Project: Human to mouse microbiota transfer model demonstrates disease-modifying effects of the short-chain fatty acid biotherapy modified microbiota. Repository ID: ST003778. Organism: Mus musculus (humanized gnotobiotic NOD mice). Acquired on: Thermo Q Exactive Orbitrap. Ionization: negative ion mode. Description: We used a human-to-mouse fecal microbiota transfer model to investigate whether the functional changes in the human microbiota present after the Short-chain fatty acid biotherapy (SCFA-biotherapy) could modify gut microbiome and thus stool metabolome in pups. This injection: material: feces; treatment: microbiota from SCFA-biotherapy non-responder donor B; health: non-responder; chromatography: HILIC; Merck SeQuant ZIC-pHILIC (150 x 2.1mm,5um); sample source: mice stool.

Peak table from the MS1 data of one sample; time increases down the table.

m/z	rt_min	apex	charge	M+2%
344.182	20.87	5.4e5	1	-
329.150	20.91	2.4e5	1	-
429.247	20.95	3.6e5	-	-
351.204	20.96	4.1e5	1	-
381.213	20.98	4.1e5	1	-
356.183	20.99	2.3e5	1	-
326.172	21.02	7.8e5	1	-
467.224	21.02	4.0e5	1	-
222.117	21.05	2.5e5	2	-
96.970	21.07	5.5e5	-	-
398.193	21.07	5.4e5	1	-
427.231	21.07	5.3e5	-	-
447.247	21.07	2.5e5	-	-
327.204	21.08	1.2e6	1	2
303.146	21.10	2.6e5	-	-
416.204	21.13	5.8e5	1	7
229.119	21.15	3.2e5	-	-
360.177	21.19	4.3e5	1	-
96.970	21.26	5.8e5	-	-
161.093	21.26	5.6e5	1	-
96.960	21.27	1.1e6	-	-
345.178	21.30	2.5e5	-	-
342.167	21.32	2.4e6	1	-
435.209	21.32	3.6e5	1	-
330.167	21.32	3.4e5	1	-
237.124	21.40	4.1e5	1	-
96.970	21.43	5.4e5	-	-
131.082	21.44	6.7e5	1	-
287.136	21.49	4.4e5	-	-
227.115	21.52	6.4e5	1	-
355.093	21.54	3.1e5	1	-
299.136	21.57	3.4e5	-	-
339.130	21.59	6.3e5	1	6
96.970	21.60	5.5e5	-	-
134.895	21.73	2.6e5	-	-
116.928	21.74	8.8e5	-	-
194.906	21.79	3.0e5	-	-
183.125	22.08	3.7e5	-	-
203.089	22.19	2.5e5	1	19
219.066	22.21	4.7e5	1	-
185.091	22.21	2.3e5	1	-
172.958	22.30	4.3e5	-	-
164.986	22.67	2.8e5	2	-
330.980	22.69	4.7e5	1	9
270.959	22.75	3.3e5	1	12
131.083	23.48	4.1e5	-	-
183.113	23.53	4.0e5	-	-
190.919	26.03	3.7e5	-	-
164.939	26.24	3.8e5	-	-
134.961	26.26	5.2e5	-	-
148.962	26.26	4.9e5	-	-
256.890	26.47	3.8e5	-	-
140.966	26.60	3.3e5	-	-
156.943	26.76	1.6e6	-	-
222.915	26.95	5.5e5	-	-
146.966	27.08	1.2e6	-	-
167.932	27.08	7.2e5	-	-
100.004	27.08	2.4e5	-	-
169.929	27.08	2.3e5	-	-
114.020	27.09	2.8e5	-	-
96.970	27.12	1.9e6	-	-
98.967	27.12	6.7e5	-	-
236.105	27.14	7.1e5	1	-
210.931	27.14	5.3e5	-	-
232.925	27.14	3.4e5	-	-
150.938	27.14	2.8e5	-	-
96.009	27.14	2.5e5	-	-
235.953	27.16	1.5e6	-	-
208.934	27.16	1.2e6	-	-
334.896	27.16	1.1e6	1	50
98.025	27.16	6.6e5	-	-
113.036	27.16	5.3e5	-	-
99.020	27.16	5.1e5	-	-
125.036	27.16	4.8e5	1	15
166.984	27.16	4.8e5	-	-
313.931	27.16	4.8e5	1	13
107.025	27.16	4.4e5	-	-
111.020	27.16	4.0e5	-	-
108.020	27.16	4.0e5	-	-
162.839	27.16	3.6e5	-	-
92.025	27.16	3.6e5	-	-
160.842	27.16	3.6e5	-	-
121.029	27.16	3.3e5	-	-
95.025	27.16	3.3e5	-	-
286.912	27.16	3.2e5	-	-
152.046	27.16	2.5e5	-	-
102.056	27.16	2.4e5	-	-
172.958	27.17	1.7e6	-	-
258.916	27.17	8.9e5	1	-
154.947	27.17	6.5e5	-	-
97.041	27.17	3.7e5	-	-
187.861	27.17	3.4e5	-	-
137.036	27.17	3.2e5	-	-
171.139	27.17	3.1e5	-	-
134.973	27.17	2.9e5	-	-
127.051	27.17	2.9e5	-	-
140.046	27.17	2.6e5	-	-
95.980	27.19	1.5e6	-	-
254.882	27.19	6.0e5	-	-
252.884	27.19	5.3e5	-	-
276.931	27.19	3.9e5	-	-
194.940	27.19	2.4e5	-	-
122.036	27.20	6.6e5	-	-
134.036	27.20	3.4e5	-	-
172.970	27.25	2.8e5	-	-
106.041	27.26	2.2e6	1	-
109.041	27.26	1.0e6	-	-
136.052	27.26	6.3e5	-	-
148.052	27.26	5.1e5	-	-
91.030	27.26	3.4e5	-	-
124.052	27.26	3.3e5	-	-
111.056	27.26	3.0e5	-	-
198.954	27.26	3.0e5	-	-
120.057	27.26	3.0e5	-	-
121.041	27.26	2.9e5	-	-
110.036	27.26	2.9e5	-	-
145.052	27.26	2.7e5	-	-
107.036	27.26	2.4e5	-	-
137.024	27.26	2.4e5	-	-
269.212	27.29	2.3e5	1	-
132.057	27.31	3.1e5	-	-
163.062	27.31	3.0e5	-	-
116.928	27.33	2.5e5	-	-
94.993	27.36	5.7e5	-	-
107.036	27.36	2.5e5	-	-
224.340	27.37	2.5e5	-	-
204.333	27.39	1.2e6	3	-
220.147	27.39	6.3e5	-	-
307.004	27.39	4.0e5	-	-
507.027	27.39	3.2e5	-	-
206.047	27.39	2.8e5	-	-
96.960	27.39	2.4e5	-	-
254.009	27.40	3.8e5	-	-
512.345	27.40	2.7e5	-	-
162.329	27.40	2.5e5	-	-
235.170	27.42	1.0e6	1	-
276.197	27.42	4.4e5	-	-
157.123	27.42	3.6e5	-	-
246.150	27.42	3.2e5	-	-
171.103	27.42	2.4e5	-	-
221.155	27.43	2.4e6	1	-
531.254	27.43	4.5e5	1	81
274.181	27.43	2.4e5	-	-
235.121	27.45	2.4e6	1	-
253.010	27.45	2.3e6	2	-
381.203	27.45	6.2e5	1	-
495.323	27.45	5.0e5	-	-
133.066	27.45	2.6e5	-	-
490.874	27.45	2.3e5	-	-
292.192	27.46	1.2e6	1	-
237.124	27.46	7.6e5	1	-
713.473	27.46	3.7e5	-	-
261.137	27.46	3.4e5	-	-
154.087	27.46	2.3e5	-	-
288.156	27.48	5.1e5	-	-
160.077	27.48	2.9e5	-	-
96.960	27.48	2.8e5	-	-
91.022	27.48	2.5e5	-	-
761.477	27.49	4.2e5	-	-
233.155	27.49	4.1e5	-	-
138.020	27.49	2.8e5	-	-
241.217	27.51	5.1e5	-	-
699.478	27.51	3.4e5	-	-
282.252	27.51	2.4e5	-	-
199.170	27.52	2.0e6	1	-
473.310	27.52	6.2e5	-	-
250.145	27.52	5.0e5	-	-
309.174	27.54	3.0e5	-	-
159.084	27.54	2.9e5	-	-
205.160	27.56	1.2e6	1	-
269.248	27.59	2.6e5	-	-
490.306	27.60	3.0e5	-	-
103.040	27.62	3.1e5	-	-
265.148	27.63	7.1e5	-	-
106.041	27.80	7.7e5	-	-
536.292	27.96	3.9e5	-	-
90.971	28.06	3.1e5	-	-
334.896	28.06	3.0e5	-	-
400.867	28.11	2.4e5	-	-
537.287	28.16	5.0e5	-	-
535.288	28.19	1.4e6	-	-
253.010	28.23	2.2e6	2	-
204.333	28.23	5.0e5	-	-
507.026	28.25	3.0e5	1	-
307.004	28.25	3.0e5	2	-
254.008	28.25	2.5e5	-	-
106.041	28.26	7.6e5	-	-
106.041	28.37	7.7e5	-	-
531.254	28.37	4.0e5	1	-
288.156	28.42	3.5e5	-	-
150.002	28.65	1.3e6	-	-
167.932	28.80	3.2e5	-	-
146.966	29.01	1.5e6	-	-
132.057	29.23	3.1e5	-	-
106.041	29.31	2.3e6	1	-
109.041	29.43	5.8e5	-	-
107.036	29.43	3.8e5	-	-
136.052	29.43	3.0e5	-	-
132.057	29.43	2.9e5	-	-
145.052	29.43	2.8e5	-	-
92.025	29.43	2.5e5	-	-
132.057	31.61	2.5e5	-	-
